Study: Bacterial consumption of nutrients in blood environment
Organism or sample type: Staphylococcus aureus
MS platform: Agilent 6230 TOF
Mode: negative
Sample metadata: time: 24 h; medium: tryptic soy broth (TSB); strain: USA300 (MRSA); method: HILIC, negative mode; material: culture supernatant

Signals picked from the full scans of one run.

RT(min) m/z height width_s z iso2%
9.48 928.363 7.1e3 10 1 -
9.48 704.304 6.9e3 11 1 -
9.48 711.230 6.2e3 10 1 -
9.50 620.216 4.4e4 9 1 -
9.50 884.399 3.5e4 10 1 17
9.50 417.122 2.9e4 7 - -
9.50 569.232 1.8e4 7 - -
9.50 906.382 1.3e4 11 1 -
9.50 651.222 1.2e4 12 1 24
9.50 372.112 1.0e4 8 - -
9.50 401.076 9.1e3 6 - -
9.50 418.132 7.0e3 4 - -
9.50 525.180 6.7e3 9 - -
9.50 570.245 5.9e3 4 - -
9.50 719.208 5.7e3 14 - -
9.51 531.195 3.6e4 7 1 -
9.51 328.089 1.7e4 7 1 -
9.51 703.235 7.6e3 12 - -
9.51 499.230 7.5e3 7 - -
9.51 879.367 7.0e3 7 - -
9.51 654.292 6.5e3 17 - -
9.51 693.207 6.0e3 12 - -
9.51 363.070 6.0e3 7 - -
9.51 365.023 5.4e3 9 - -
9.51 901.348 5.3e3 7 - -
9.51 460.203 5.3e3 12 - -
9.53 635.247 3.4e4 10 1 15
9.53 824.383 1.5e4 8 1 20
9.53 851.362 1.3e4 8 1 22
9.53 873.346 8.2e3 9 1 58
9.53 448.171 6.8e3 12 - -
9.53 575.239 6.2e3 8 - -
9.53 546.261 6.1e3 10 - -
9.53 585.226 5.9e3 7 - -
9.53 563.228 5.7e3 9 - -
9.55 522.230 2.3e4 8 1 -
9.56 976.545 1.0e4 13 - -
9.56 438.232 6.1e3 11 - -
9.58 494.228 4.4e4 10 1 11
9.58 370.122 4.4e4 10 - -
9.60 513.266 2.1e4 7 1 -
9.60 516.211 1.0e4 9 1 -
9.60 499.245 9.7e3 8 - -
9.60 354.102 5.2e3 8 - -
9.61 490.240 2.4e4 9 - -
9.61 324.115 2.4e4 11 - -
9.61 1158.093 1.7e4 81 - -
9.61 581.218 1.3e4 13 - -
9.61 314.088 1.2e4 9 1 46
9.61 433.118 6.6e3 14 - -
9.61 464.221 6.0e3 5 - -
9.61 535.247 5.5e3 5 - -
9.63 557.224 3.5e4 13 1 -
9.63 392.105 1.1e4 10 - -
9.63 295.097 9.2e3 5 - -
9.63 387.111 8.9e3 17 - -
9.63 377.086 6.3e3 12 - -
9.66 447.001 5.3e3 36 - -
9.66 563.254 5.3e3 7 - -
9.68 335.067 7.4e3 7 - -
9.70 571.197 4.0e4 9 1 -
9.70 810.435 2.9e4 11 1 -
9.70 158.990 1.4e4 205 - -
9.70 639.183 9.8e3 13 1 -
9.70 587.172 8.3e3 8 - -
9.70 629.156 7.4e3 11 1 62
9.70 707.166 6.2e3 11 - -
9.70 513.153 5.8e3 13 - -
9.71 238.092 4.0e4 118 - -
9.71 445.187 2.9e4 18 1 -
9.71 322.079 2.8e4 24 1 -
9.71 787.313 1.9e4 10 1 17
9.71 420.173 1.4e4 14 1 -
9.71 491.182 1.1e4 9 - -
9.71 809.296 8.0e3 10 1 -
9.71 831.278 6.5e3 9 - -
9.75 325.090 7.7e3 11 - -
9.75 912.425 6.4e3 9 - -
9.76 305.078 3.5e4 108 - -
9.76 473.202 2.2e4 33 - -
9.76 343.160 9.4e3 15 - -
9.76 490.217 7.3e3 5 - -
9.76 239.981 7.3e3 118 - -
9.78 881.472 1.5e4 15 1 19
9.78 600.297 9.0e3 17 1 -
9.78 251.089 5.9e3 21 - -
9.80 207.087 9.5e3 20 - -
9.80 1145.581 7.3e3 17 1 -
9.81 253.093 1.8e4 18 1 -
9.81 333.029 1.6e4 29 - -
9.81 1135.552 1.4e4 15 1 51
9.83 366.137 6.6e3 9 - -
9.83 1099.576 6.1e3 16 - -
9.83 374.072 5.4e3 18 - -
9.85 208.932 7.1e3 6 - -
9.86 495.272 9.0e3 11 - -
9.86 777.338 5.9e3 15 - -
9.91 755.357 1.4e4 15 1 -
9.91 350.101 9.1e3 25 - -
9.93 555.258 7.8e3 13 1 -
